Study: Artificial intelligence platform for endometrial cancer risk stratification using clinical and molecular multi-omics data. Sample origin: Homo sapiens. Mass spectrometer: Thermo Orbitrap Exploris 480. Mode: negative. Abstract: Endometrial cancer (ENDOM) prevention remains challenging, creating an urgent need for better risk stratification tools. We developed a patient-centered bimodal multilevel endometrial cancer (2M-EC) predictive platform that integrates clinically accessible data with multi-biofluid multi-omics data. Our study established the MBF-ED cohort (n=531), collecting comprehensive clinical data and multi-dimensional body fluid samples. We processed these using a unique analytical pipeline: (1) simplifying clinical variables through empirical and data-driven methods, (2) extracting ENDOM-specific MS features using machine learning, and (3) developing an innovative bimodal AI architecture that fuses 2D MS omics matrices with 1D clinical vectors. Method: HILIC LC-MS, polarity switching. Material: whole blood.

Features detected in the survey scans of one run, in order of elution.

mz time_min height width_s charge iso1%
425.327 2.65 1.7e6 34 - -
93.505 2.65 1.2e6 9 - -
874.489 2.65 1.2e6 15 1 54
389.342 2.65 1.1e6 21 - -
243.028 2.65 1.0e6 14 - -
327.233 2.65 8.9e5 11 - -
87.950 2.65 7.9e5 9 - -
224.062 2.65 7.2e5 6 - -
93.617 2.65 6.5e5 11 - -
892.464 2.65 5.7e5 8 - -
88.286 2.65 5.5e5 7 - -
304.236 2.65 4.7e5 13 - -
433.332 2.66 3.9e6 32 - -
85.172 2.66 2.2e6 10 - -
848.571 2.66 1.8e6 11 1 38
803.554 2.66 1.8e6 9 - -
838.515 2.66 1.7e6 9 1 62
85.283 2.66 1.1e6 9 - -
415.285 2.66 7.6e5 23 - -
525.452 2.66 7.5e5 34 - -
90.727 2.68 3.3e6 8 - -
804.551 2.68 2.3e6 9 - -
399.327 2.68 1.6e6 16 - -
90.838 2.68 1.6e6 9 - -
228.160 2.68 1.5e6 27 - -
90.949 2.68 1.0e6 9 - -
406.304 2.68 5.9e5 33 - -
764.524 2.69 6.6e6 10 1 42
726.544 2.69 1.1e6 11 1 42
310.174 2.69 5.5e5 17 - -
802.549 2.70 3.7e6 12 - -
457.353 2.70 1.9e6 11 - -
199.038 2.70 7.4e5 17 - -
593.510 2.70 5.6e5 11 - -
327.254 2.70 5.4e5 17 - -
877.497 2.70 5.4e5 7 - -
328.185 2.70 4.8e5 12 - -
814.515 2.71 8.5e6 10 1 46
111.020 2.71 7.0e6 4 - -
426.331 2.71 6.1e5 32 - -
562.419 2.71 5.4e5 15 - -
777.535 2.71 5.1e5 7 - -
91.060 2.71 4.9e5 7 - -
763.511 2.72 1.4e6 10 - -
90.951 2.72 1.2e6 8 - -
728.560 2.72 7.8e5 9 - -
85.396 2.72 7.7e5 8 - -
754.572 2.72 7.1e5 10 - -
308.187 2.72 6.3e5 8 - -
85.620 2.72 5.6e5 7 - -
752.522 2.72 4.9e5 6 - -
172.991 2.73 1.3e6 3 - -
430.296 2.73 9.6e5 7 - -
91.175 2.73 8.8e5 6 - -
458.357 2.73 6.8e5 11 - -
493.355 2.73 6.8e5 13 - -
475.305 2.73 5.8e5 4 - -
110.025 2.74 5.1e6 5 - -
88.060 2.74 5.0e6 4 - -
187.007 2.74 1.5e6 4 - -
158.939 2.74 5.4e5 9 - -
91.062 2.74 5.3e5 6 - -
177.040 2.74 5.0e5 28 - -
511.400 2.75 6.9e6 34 - -
117.056 2.75 6.2e6 18 - -
200.056 2.75 4.4e6 8 - -
762.507 2.75 2.6e6 9 - -
140.035 2.75 2.5e6 12 - -
152.035 2.75 1.6e6 8 - -
806.548 2.75 1.3e6 7 1 49
756.554 2.75 9.8e5 8 1 71
739.510 2.75 9.3e5 7 - -
724.527 2.75 9.0e5 9 - -
436.352 2.75 7.0e5 16 - -
305.248 2.75 5.8e5 5 - -
244.059 2.75 5.7e5 10 - -
283.264 2.75 5.1e5 13 - -
740.523 2.76 6.7e6 7 1 45
82.030 2.76 1.9e6 9 - -
824.569 2.76 1.2e6 7 - -
788.500 2.76 1.1e6 5 - -
460.315 2.76 5.6e5 11 - -
790.510 2.77 5.9e6 5 1 45
88.282 2.77 1.4e6 7 - -
778.551 2.77 9.5e5 5 - -
480.310 2.77 8.7e5 14 - -
728.523 2.77 7.9e5 7 - -
88.393 2.77 7.7e5 8 - -
153.031 2.77 5.4e5 8 - -
88.060 2.79 5.3e6 5 - -
82.505 2.79 4.5e6 7 - -
279.233 2.79 4.5e6 9 1 21
88.171 2.79 2.4e6 7 - -
716.523 2.79 2.2e6 7 1 51
738.507 2.79 2.2e6 8 - -
82.617 2.79 2.0e6 7 - -
244.096 2.79 1.1e6 9 - -
486.388 2.79 9.6e5 33 - -
361.238 2.79 8.1e5 16 - -
808.544 2.79 6.9e5 4 - -
876.498 2.79 5.4e5 7 - -
468.343 2.79 5.0e5 7 - -
714.507 2.80 2.0e6 7 1 45
866.463 2.80 1.1e6 7 1 53
215.083 2.80 6.7e5 32 - -
122.025 2.80 6.6e5 10 - -
246.093 2.80 5.1e5 5 - -
92.928 2.81 8.9e6 11 - -
850.489 2.81 2.2e6 7 1 51
764.497 2.81 1.6e6 5 1 51
778.514 2.81 8.0e5 6 - -
87.009 2.86 8.5e6 4 - -
144.970 2.86 8.7e5 25 - -
117.056 2.87 6.9e6 5 - -
125.946 2.87 5.1e5 3 - -
838.007 2.87 4.9e5 7 - -
284.089 2.90 3.1e6 12 - -
320.065 2.90 1.3e6 11 - -
837.008 2.90 5.4e5 4 - -
245.078 2.91 3.8e6 7 - -
449.254 2.91 3.1e6 29 1 32
308.187 2.91 1.1e6 14 - -
197.068 2.91 6.4e5 13 - -
315.041 2.91 6.4e5 17 - -
498.991 2.91 5.9e5 8 - -
187.007 2.92 7.6e6 3 - -
329.190 2.92 5.2e6 5 1 15
367.158 2.92 4.6e6 3 - -
172.991 2.92 3.7e6 3 - -
389.270 2.92 3.0e6 10 1 34
369.174 2.92 2.5e6 4 - -
411.312 2.92 2.0e6 10 - -
407.280 2.92 1.9e6 11 1 43
448.352 2.92 1.7e6 12 - -
345.280 2.92 1.5e6 10 - -
224.062 2.92 1.2e6 11 - -
581.442 2.92 1.0e6 9 - -
577.374 2.92 1.0e6 12 - -
329.233 2.92 1.0e6 9 - -
614.508 2.92 8.7e5 13 - -
454.362 2.92 7.9e5 10 - -
265.148 2.92 6.9e5 5 - -
118.059 2.92 6.9e5 34 - -
578.378 2.92 6.6e5 4 - -
688.548 2.92 5.3e5 9 - -
383.280 2.92 5.0e5 11 - -
617.476 2.92 4.9e5 5 - -
461.327 2.93 8.9e6 10 - -
509.385 2.93 7.2e6 14 - -
498.289 2.93 6.9e6 26 - -
507.369 2.93 5.3e6 12 - -
351.254 2.93 5.2e6 10 1 28
435.311 2.93 5.2e6 13 1 29
609.473 2.93 4.3e6 11 - -
108.902 2.93 3.9e6 13 - -
353.270 2.93 3.7e6 11 1 27
481.281 2.93 3.5e6 7 1 36
363.254 2.93 3.1e6 11 - -
449.327 2.93 3.1e6 9 - -
122.976 2.93 2.7e6 10 - -
223.134 2.93 2.6e6 11 - -
405.301 2.93 2.5e6 10 1 35
135.895 2.93 2.4e6 17 - -
453.322 2.93 2.3e6 11 1 37
166.018 2.93 2.2e6 13 - -
433.296 2.93 1.9e6 10 - -
419.353 2.93 1.8e6 11 1 32
503.411 2.93 1.8e6 12 - -
195.811 2.93 1.7e6 20 - -
421.333 2.93 1.7e6 13 1 41
459.312 2.93 1.7e6 11 1 36
480.341 2.93 1.7e6 11 - -
521.348 2.93 1.3e6 9 - -
224.023 2.93 1.2e6 10 - -
243.028 2.93 1.2e6 5 - -
421.369 2.93 1.1e6 11 - -
79.957 2.93 1.0e6 9 - -
503.337 2.93 9.9e5 10 - -
471.348 2.93 9.4e5 10 - -
375.254 2.93 9.2e5 9 - -
78.919 2.93 8.9e5 10 - -
271.228 2.93 8.4e5 12 - -
129.019 2.93 7.9e5 11 - -
185.004 2.93 7.6e5 10 - -
227.044 2.93 7.3e5 12 - -
532.372 2.93 7.2e5 9 - -
111.031 2.93 6.4e5 11 - -
381.264 2.93 6.0e5 12 - -
229.044 2.93 5.9e5 5 - -
456.341 2.93 5.8e5 9 - -
216.018 2.93 5.2e5 11 - -
449.291 2.93 5.2e5 11 - -
154.881 2.93 5.1e5 5 - -
505.426 2.93 4.9e5 4 - -
365.270 2.94 6.5e6 11 1 25
565.447 2.94 6.3e6 11 - -
230.025 2.94 3.1e6 13 1 16
563.431 2.94 3.0e6 11 - -
337.238 2.94 2.9e6 11 1 24
110.899 2.94 2.5e6 13 - -
